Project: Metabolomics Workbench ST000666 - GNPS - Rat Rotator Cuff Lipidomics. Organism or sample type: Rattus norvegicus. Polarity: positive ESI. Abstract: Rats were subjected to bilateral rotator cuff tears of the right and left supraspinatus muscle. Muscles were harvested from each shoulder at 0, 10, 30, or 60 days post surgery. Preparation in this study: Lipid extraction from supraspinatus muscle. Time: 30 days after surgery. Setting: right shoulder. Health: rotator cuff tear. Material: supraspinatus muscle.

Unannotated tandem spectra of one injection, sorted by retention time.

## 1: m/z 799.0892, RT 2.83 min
184.0735 22
217.0167 19
411.0467 33
429.0493 11
430.3920 11
481.3529 7
587.0514 100
605.0728 27
616.1735 6
622.4062 37
652.1319 11
670.1381 9
686.3874 7
686.4439 9
686.5466 17
712.4561 91
712.4974 6
770.4191 4
770.4720 15
770.5352 94
770.5766 5
781.0835 58

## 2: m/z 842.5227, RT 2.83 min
184.0731 13
217.0175 4
411.0476 5
429.0424 3
587.0536 31
605.0698 5
616.1717 2
622.4095 4
648.1582 6
686.4372 1
712.4578 14
770.4549 3
770.5032 5
770.5320 9
781.0890 13
781.1309 2
798.4945 1
799.1222 2
824.2040 2
824.4792 2
824.5168 4
842.5190 100

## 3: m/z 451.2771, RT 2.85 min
59.0633 85
143.1519 9
146.8743 9
184.0720 53
190.0876 11
195.0355 22
214.9567 14
232.9664 12
269.0069 3
304.8609 10
324.8909 10
330.9576 43
348.9771 14
390.9666 64
390.9984 19
393.3071 12
408.9811 100
434.3252 12
451.2741 61

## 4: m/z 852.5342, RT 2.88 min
184.0723 13
616.1760 38
642.5148 4
770.5285 11
788.5367 63
793.4583 2
834.5159 3
852.5385 100

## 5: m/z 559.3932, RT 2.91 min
184.0727 10
510.3937 3
520.3777 8
538.3877 100

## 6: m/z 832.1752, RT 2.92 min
184.0744 9
355.3230 4
498.9434 5
520.3732 4
520.3874 3
521.1403 19
538.3854 100
559.1719 9
559.2934 7
559.4171 72
579.1440 5
594.1680 22
612.1733 5
619.0002 4
620.0209 5
626.1628 6
638.1592 15
638.1970 4
656.1702 77
813.5431 10
814.0391 3
814.4835 5

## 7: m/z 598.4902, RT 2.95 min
294.3157 27
312.3259 15
392.2950 3
448.3209 13
466.3289 100
581.4653 10
598.4889 42

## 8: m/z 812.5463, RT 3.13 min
184.0728 10
616.1773 7
617.1804 28
618.1828 100
794.5255 8
812.5422 94

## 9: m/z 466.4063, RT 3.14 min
57.0731 4
59.0633 7
89.0631 5
151.0941 6
177.0374 3
177.1108 15
184.0744 4
214.0068 11
239.1490 24
294.3182 15
312.3325 12
449.3516 6
449.3877 100
466.4029 16

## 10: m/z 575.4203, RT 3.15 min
59.0627 14
195.0351 3
310.2736 4
387.3044 25
409.2817 2
449.3817 7
466.4190 3
499.3593 15
517.2492 2
517.3649 11
539.3503 74
575.4203 100

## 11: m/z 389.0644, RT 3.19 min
116.9676 11
195.0358 100
367.2835 13
371.0548 19
389.0664 5

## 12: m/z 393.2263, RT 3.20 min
149.0227 12
195.0354 100
329.0055 3
352.3102 5
371.0551 31
389.0643 9

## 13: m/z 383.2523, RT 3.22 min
253.2523 22
271.2635 5
323.2253 13
326.2678 4
327.2902 100
341.2349 11
345.3012 52
351.3097 10
362.3265 5
383.2555 8

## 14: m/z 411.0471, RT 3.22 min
217.0175 100
253.2524 5
323.2270 7
327.2884 37
341.2368 8
345.3002 17
411.0474 14

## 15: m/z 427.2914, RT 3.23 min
175.0442 5
217.0177 100
232.9923 5
253.2510 3
325.2590 3
327.2911 15
341.2374 7
345.2992 10
351.3093 5
383.2588 5
411.0471 14
427.2908 10

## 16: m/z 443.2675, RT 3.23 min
175.0439 16
217.0176 100
232.9875 4
307.2564 8
309.2096 56
323.2263 39
327.2198 36
327.2907 23
341.2371 27
345.2402 5
345.2977 20
361.2805 16
383.2513 26
383.2779 5
383.2956 7
411.0482 22
425.2539 9
427.0205 6
427.2897 27
427.3324 4
427.3497 6
443.2656 59

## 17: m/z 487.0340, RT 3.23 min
146.8714 10
217.0184 51
232.9846 22
309.2104 43
323.2257 26
324.9124 12
327.2201 86
327.2943 21
329.2432 9
341.2366 58
342.9147 11
345.3029 8
361.2851 10
383.2483 37
383.3242 11
411.0470 24
427.0096 45
427.2935 32
427.3640 11
443.2677 100
445.0237 42
487.0296 19

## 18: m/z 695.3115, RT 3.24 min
269.0041 17
309.2122 8
327.2191 23
341.2388 16
344.9499 9
360.9264 13
411.0348 29
427.2957 13
429.0436 63
443.2637 32
443.3274 8
445.0237 24
503.2280 10
503.2547 10
517.2650 8
552.4020 39
577.2791 34
635.1739 12
637.3000 19
637.3474 7
637.4142 11
695.3035 100

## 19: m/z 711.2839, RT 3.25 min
232.9845 3
269.0041 4
324.9076 4
342.9179 8
344.9506 3
360.9247 4
427.0122 56
429.0438 34
443.2661 4
445.0213 66
468.0360 3
503.2435 3
552.4025 7
577.2791 6
580.5363 5
635.1918 3
651.1349 6
695.1284 3
695.3094 42
695.4341 5
695.5024 4
711.2844 100

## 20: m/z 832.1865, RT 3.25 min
184.0731 5
269.0043 3
324.9028 2
342.9160 8
427.0121 19
429.0447 9
445.0221 59
459.0394 2
487.0684 3
577.2763 2
594.1721 5
637.4305 4
638.1573 8
651.1522 2
656.1511 4
656.1731 11
695.3102 14
711.1332 2
711.2825 61
711.4568 2
711.4801 3
832.1900 100

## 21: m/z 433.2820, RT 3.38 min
149.0228 20
184.0721 5
188.1044 7
195.0347 18
196.0354 5
197.0423 7
216.1371 13
231.1478 7
237.0809 5
238.9994 11
239.0879 5
279.1581 5
350.2457 7
368.2542 5
373.0592 6
375.2057 14
377.2242 8
391.2848 14
408.9846 7
416.2555 7
418.2587 10
433.2850 100

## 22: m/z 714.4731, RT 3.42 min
184.0724 17
610.1453 4
616.1762 25
654.1245 13
672.1371 79
714.4719 100

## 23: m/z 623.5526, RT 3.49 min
59.0636 4
184.0716 5
230.1747 5
284.2371 4
284.2951 100
336.3303 6
371.0516 6
623.5448 50

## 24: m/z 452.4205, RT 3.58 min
59.0624 13
149.0225 100
167.0337 14
195.0359 11
196.0378 8
197.0431 9
239.1508 27
258.2808 5
279.1579 20
373.0709 6
390.9701 10
391.0630 8
391.1616 4
391.2440 12
391.2848 62
391.3556 5
391.9893 5
392.3021 15
408.9820 9
411.2489 7
417.3400 5
435.3681 24

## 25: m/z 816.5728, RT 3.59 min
184.0724 17
657.5120 1
675.5188 1
758.5706 1
780.5204 1
798.5651 22
813.9924 1
816.5756 100

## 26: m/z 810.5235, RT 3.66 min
557.1641 3
616.1777 100
788.5462 10
810.5238 5

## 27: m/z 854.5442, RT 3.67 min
184.0736 6
557.1644 5
616.1787 100
810.2070 64
810.5339 3
854.5542 64

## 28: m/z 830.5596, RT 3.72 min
184.0729 11
185.0747 1
618.0061 2
636.1788 1
689.4933 1
758.5712 12
794.5367 1
812.5422 6
827.9271 1
830.5536 100

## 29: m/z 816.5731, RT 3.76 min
184.0728 13
401.3426 3
676.4576 1
716.4891 1
798.5662 14
813.9927 1
816.5767 100

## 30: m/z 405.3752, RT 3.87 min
57.0734 2
59.0643 2
71.0866 2
149.0222 2
174.1288 2
184.0731 7
195.0351 13
211.0307 7
211.0565 1
211.1588 1
234.9969 2
237.2330 2
259.0338 3
277.0440 5
315.1824 2
322.2125 1
333.1899 4
351.2001 9
362.9859 1
387.2194 1
387.3253 1
405.3726 100
